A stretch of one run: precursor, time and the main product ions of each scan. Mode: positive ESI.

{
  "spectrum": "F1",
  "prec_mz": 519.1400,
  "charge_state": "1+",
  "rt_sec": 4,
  "msms": [[91.0574, 25], [149.0450, 17], [167.0556, 38], [239.0948, 10], [281.0494, 11], [283.0305, 10], [299.0611, 100], [300.0617, 25], [344.9769, 22], [359.0293, 10]]
}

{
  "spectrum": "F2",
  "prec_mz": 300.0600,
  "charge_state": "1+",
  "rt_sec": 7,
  "msms": [[91.0575, 17], [268.9970, 23], [281.0500, 21], [283.0286, 19], [283.0506, 17], [284.0301, 14], [285.0279, 75], [286.0276, 20], [287.0251, 11], [300.0615, 100]]
}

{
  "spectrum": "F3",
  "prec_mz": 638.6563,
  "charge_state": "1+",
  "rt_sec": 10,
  "msms": [[89.0596, 1], [282.2775, 1], [309.3257, 37], [310.3090, 100], [311.3133, 22], [327.3366, 26], [328.3396, 5], [593.5979, 23], [594.6013, 12]]
}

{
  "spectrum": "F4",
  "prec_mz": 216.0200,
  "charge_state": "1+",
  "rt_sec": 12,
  "msms": [[129.9512, 3], [148.9771, 11], [160.9771, 6], [162.9928, 10], [192.0202, 4], [192.9537, 10], [193.0036, 100], [193.0223, 17], [194.0044, 5], [216.0197, 13]]
}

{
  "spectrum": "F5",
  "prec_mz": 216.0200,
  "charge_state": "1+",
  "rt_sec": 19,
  "msms": [[129.9516, 5], [148.9772, 10], [150.9256, 5], [160.9772, 5], [162.9929, 9], [192.0182, 5], [192.9537, 17], [193.0037, 100], [193.0225, 13], [216.0198, 12]]
}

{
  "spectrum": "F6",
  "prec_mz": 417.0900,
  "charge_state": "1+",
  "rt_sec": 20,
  "msms": [[268.0967, 18], [269.1000, 3], [366.0403, 21], [367.0435, 4], [376.0643, 6], [394.0715, 100], [395.0748, 22], [404.0670, 14], [405.0701, 3], [417.0873, 5]]
}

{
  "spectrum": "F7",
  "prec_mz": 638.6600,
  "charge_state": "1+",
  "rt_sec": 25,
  "msms": [[87.0443, 3], [89.0597, 7], [133.0860, 4], [309.3258, 40], [310.3091, 100], [311.3139, 22], [327.3369, 30], [328.3401, 5], [593.5994, 25], [594.6014, 13]]
}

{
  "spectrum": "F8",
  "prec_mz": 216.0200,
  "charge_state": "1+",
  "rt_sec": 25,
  "msms": [[129.9516, 4], [148.9773, 11], [150.9252, 3], [160.9773, 5], [162.9928, 11], [192.9539, 11], [193.0038, 100], [193.0224, 16], [194.0065, 5], [216.0198, 14]]
}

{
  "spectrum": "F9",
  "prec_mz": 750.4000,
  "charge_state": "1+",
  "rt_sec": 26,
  "msms": [[86.9028, 2], [89.0597, 5], [316.9688, 3], [693.3484, 10], [694.3483, 3], [709.3811, 100], [710.3857, 54], [750.4097, 4]]
}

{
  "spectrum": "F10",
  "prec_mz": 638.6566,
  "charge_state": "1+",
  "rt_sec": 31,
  "msms": [[89.0598, 3], [133.0858, 2], [309.3262, 37], [310.3090, 100], [311.3158, 20], [327.3364, 29], [328.3394, 3], [593.5987, 30], [594.6014, 16], [634.6238, 2]]
}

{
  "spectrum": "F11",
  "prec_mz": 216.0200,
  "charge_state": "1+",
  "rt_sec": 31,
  "msms": [[129.9515, 3], [148.9772, 9], [160.9772, 5], [162.9930, 9], [192.0207, 3], [192.9539, 10], [193.0037, 100], [193.0225, 16], [194.0054, 5], [216.0198, 12]]
}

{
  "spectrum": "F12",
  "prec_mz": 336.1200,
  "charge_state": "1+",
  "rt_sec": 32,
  "msms": [[89.0599, 14], [90.9769, 11], [151.0964, 15], [158.9638, 3], [226.9183, 3], [253.9220, 3], [289.9275, 3], [291.8258, 5], [304.9838, 3], [336.1208, 100]]
}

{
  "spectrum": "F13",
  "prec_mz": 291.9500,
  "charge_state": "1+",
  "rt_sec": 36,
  "msms": [[123.9643, 6], [187.8831, 28], [204.8922, 26], [210.8991, 100], [227.9082, 8], [233.9147, 41], [245.9185, 53], [246.9028, 8], [268.9341, 42], [269.0567, 15]]
}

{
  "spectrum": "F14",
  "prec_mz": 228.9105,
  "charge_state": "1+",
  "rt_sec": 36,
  "msms": [[116.9518, 17], [119.9754, 24], [146.8577, 28], [163.9654, 37], [182.8792, 51], [205.0015, 30], [205.8952, 100], [206.9690, 27], [206.9986, 19], [207.0185, 36]]
}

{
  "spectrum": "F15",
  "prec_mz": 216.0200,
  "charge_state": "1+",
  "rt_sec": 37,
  "msms": [[129.9516, 4], [148.9772, 10], [160.9773, 6], [162.9929, 11], [192.0208, 2], [192.9541, 9], [193.0038, 100], [193.0224, 17], [194.0054, 6], [216.0198, 13]]
}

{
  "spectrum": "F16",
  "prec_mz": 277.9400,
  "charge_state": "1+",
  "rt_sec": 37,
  "msms": [[164.9908, 5], [189.8809, 9], [204.8924, 9], [212.8975, 5], [213.8929, 5], [230.9079, 100], [232.9059, 33], [253.9237, 77], [254.9191, 43], [255.9219, 30]]
}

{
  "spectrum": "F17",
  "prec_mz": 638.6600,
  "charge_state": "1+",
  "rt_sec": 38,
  "msms": [[89.0600, 3], [133.0866, 3], [283.2614, 3], [309.3264, 39], [310.3091, 100], [311.3137, 24], [327.3368, 31], [388.8019, 2], [593.6011, 32], [594.6008, 14]]
}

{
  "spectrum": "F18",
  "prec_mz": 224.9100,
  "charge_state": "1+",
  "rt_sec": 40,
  "msms": [[117.9798, 7], [142.8615, 24], [155.9748, 20], [160.8718, 6], [161.9698, 10], [177.9565, 14], [178.8827, 53], [200.9726, 12], [201.8986, 100], [203.0239, 26]]
}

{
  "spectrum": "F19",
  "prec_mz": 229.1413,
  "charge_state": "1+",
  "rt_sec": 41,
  "msms": [[119.9753, 7], [138.0219, 11], [150.9753, 7], [162.9928, 8], [163.9652, 12], [163.9965, 6], [164.9910, 100], [179.0066, 58], [206.0179, 8], [207.0191, 5]]
}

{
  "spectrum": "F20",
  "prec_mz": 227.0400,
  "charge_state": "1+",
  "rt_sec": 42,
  "msms": [[114.9563, 52], [116.9517, 33], [116.9719, 34], [117.9797, 69], [119.9752, 47], [161.9696, 100], [162.9927, 59], [163.9650, 70], [177.0083, 49], [204.0192, 34]]
}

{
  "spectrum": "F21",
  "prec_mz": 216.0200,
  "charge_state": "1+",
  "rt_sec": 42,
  "msms": [[133.9270, 29], [148.9772, 9], [151.9378, 39], [160.9772, 6], [162.9928, 10], [164.9910, 21], [193.0037, 100], [193.0221, 14], [194.0070, 7], [216.0199, 11]]
}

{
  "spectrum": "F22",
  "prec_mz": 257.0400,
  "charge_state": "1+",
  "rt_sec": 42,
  "msms": [[113.9638, 19], [150.9754, 30], [162.9929, 100], [193.0028, 71], [193.0216, 23], [206.0179, 42], [213.0194, 22], [224.8982, 14], [233.0712, 41], [235.0693, 33]]
}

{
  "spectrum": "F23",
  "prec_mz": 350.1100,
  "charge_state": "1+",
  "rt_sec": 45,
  "msms": [[178.8663, 14], [258.8772, 31], [260.8747, 24], [268.0616, 100], [269.0647, 12], [284.8560, 17], [286.8537, 14], [302.8665, 48], [304.8638, 42], [309.0877, 36]]
}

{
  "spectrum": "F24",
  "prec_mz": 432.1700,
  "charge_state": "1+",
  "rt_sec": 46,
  "msms": [[252.0304, 16], [268.0615, 89], [269.0653, 9], [293.0566, 50], [309.0877, 23], [334.0837, 15], [350.1152, 42], [391.1418, 64], [392.1461, 15], [432.1681, 100]]
}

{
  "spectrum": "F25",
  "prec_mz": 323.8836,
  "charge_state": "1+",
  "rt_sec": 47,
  "msms": [[84.9598, 100], [214.9022, 29], [216.9009, 37], [234.9113, 20], [256.8780, 18], [258.8918, 33], [260.8876, 47], [276.9013, 38], [278.8998, 44], [300.8680, 27]]
}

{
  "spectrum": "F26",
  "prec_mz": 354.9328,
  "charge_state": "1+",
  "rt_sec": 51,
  "msms": [[124.0870, 22], [161.0966, 15], [218.8684, 24], [231.1440, 17], [249.1853, 16], [307.9141, 14], [308.8994, 100], [309.9007, 28], [313.8470, 15], [331.9156, 23]]
}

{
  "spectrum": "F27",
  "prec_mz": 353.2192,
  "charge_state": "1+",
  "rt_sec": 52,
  "msms": [[84.9599, 9], [124.0872, 15], [148.0869, 17], [230.1403, 100], [231.1437, 16], [248.9008, 9], [251.9242, 9], [270.0598, 48], [307.9135, 12], [311.0848, 11]]
}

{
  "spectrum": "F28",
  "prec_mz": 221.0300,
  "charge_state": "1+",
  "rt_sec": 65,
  "msms": [[111.9684, 31], [119.0493, 12], [139.9632, 28], [153.9805, 18], [156.9692, 12], [157.9741, 28], [175.9620, 11], [178.1226, 14], [198.0186, 100], [198.9784, 18]]
}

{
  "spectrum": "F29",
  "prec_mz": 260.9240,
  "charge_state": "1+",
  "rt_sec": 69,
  "msms": [[84.9599, 26], [113.9638, 11], [138.9929, 13], [155.9748, 15], [208.8835, 10], [215.1067, 11], [219.8983, 9], [237.9090, 100], [238.9120, 18], [255.9198, 11]]
}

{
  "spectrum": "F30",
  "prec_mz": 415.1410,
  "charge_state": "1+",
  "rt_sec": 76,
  "msms": [[84.9600, 6], [89.0598, 5], [109.8859, 5], [316.0620, 8], [317.0567, 100], [318.0602, 9], [333.0880, 31], [374.1153, 82], [375.1159, 18], [415.1424, 58]]
}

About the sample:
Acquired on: Q Exactive
This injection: run type: blank
Study: ONR RatStudy
Keywords: Sleep Deprivation
